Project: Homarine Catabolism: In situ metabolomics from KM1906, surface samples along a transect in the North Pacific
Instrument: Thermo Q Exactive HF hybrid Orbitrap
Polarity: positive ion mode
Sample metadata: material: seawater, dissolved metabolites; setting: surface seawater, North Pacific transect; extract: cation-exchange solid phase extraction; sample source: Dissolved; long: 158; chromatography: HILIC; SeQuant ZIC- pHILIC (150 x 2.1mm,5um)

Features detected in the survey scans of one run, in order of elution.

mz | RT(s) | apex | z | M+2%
210.998 | 673 | 5.3e4 | - | -
194.045 | 673 | 2.6e4 | - | -
164.982 | 673 | 1.6e4 | - | -
219.936 | 673 | 1.5e4 | - | -
107.061 | 673 | 1.5e4 | - | -
195.122 | 674 | 1.6e4 | - | -
357.880 | 675 | 2.3e4 | - | -
128.093 | 676 | 1.5e4 | - | -
314.887 | 677 | 1.8e4 | - | -
302.882 | 677 | 1.5e4 | - | -
129.957 | 678 | 1.9e4 | - | -
128.107 | 678 | 1.7e4 | - | -
72.045 | 678 | 1.6e4 | - | -
113.060 | 678 | 1.5e4 | - | -
316.955 | 679 | 3.0e4 | - | -
161.009 | 679 | 2.8e4 | - | -
374.854 | 679 | 2.0e4 | - | -
208.128 | 679 | 2.0e4 | - | -
375.117 | 679 | 1.6e4 | - | -
457.880 | 679 | 1.6e4 | - | -
478.866 | 680 | 6.3e4 | - | -
139.027 | 680 | 5.9e4 | - | -
142.948 | 680 | 2.1e4 | - | -
234.911 | 680 | 1.8e4 | - | -
334.090 | 680 | 1.8e4 | - | -
456.884 | 680 | 1.7e4 | - | -
360.324 | 680 | 1.7e4 | - | -
357.099 | 680 | 1.7e4 | - | -
172.097 | 680 | 1.7e4 | - | -
105.043 | 681 | 7.4e4 | - | -
142.997 | 681 | 1.7e4 | - | -
84.045 | 681 | 1.6e4 | - | -
161.129 | 681 | 1.6e4 | - | -
147.077 | 682 | 4.5e4 | - | -
77.039 | 682 | 3.4e4 | - | -
375.888 | 682 | 2.9e4 | - | -
360.150 | 682 | 2.6e4 | - | -
101.116 | 682 | 2.2e4 | - | -
258.917 | 682 | 2.2e4 | - | -
296.919 | 682 | 2.1e4 | - | -
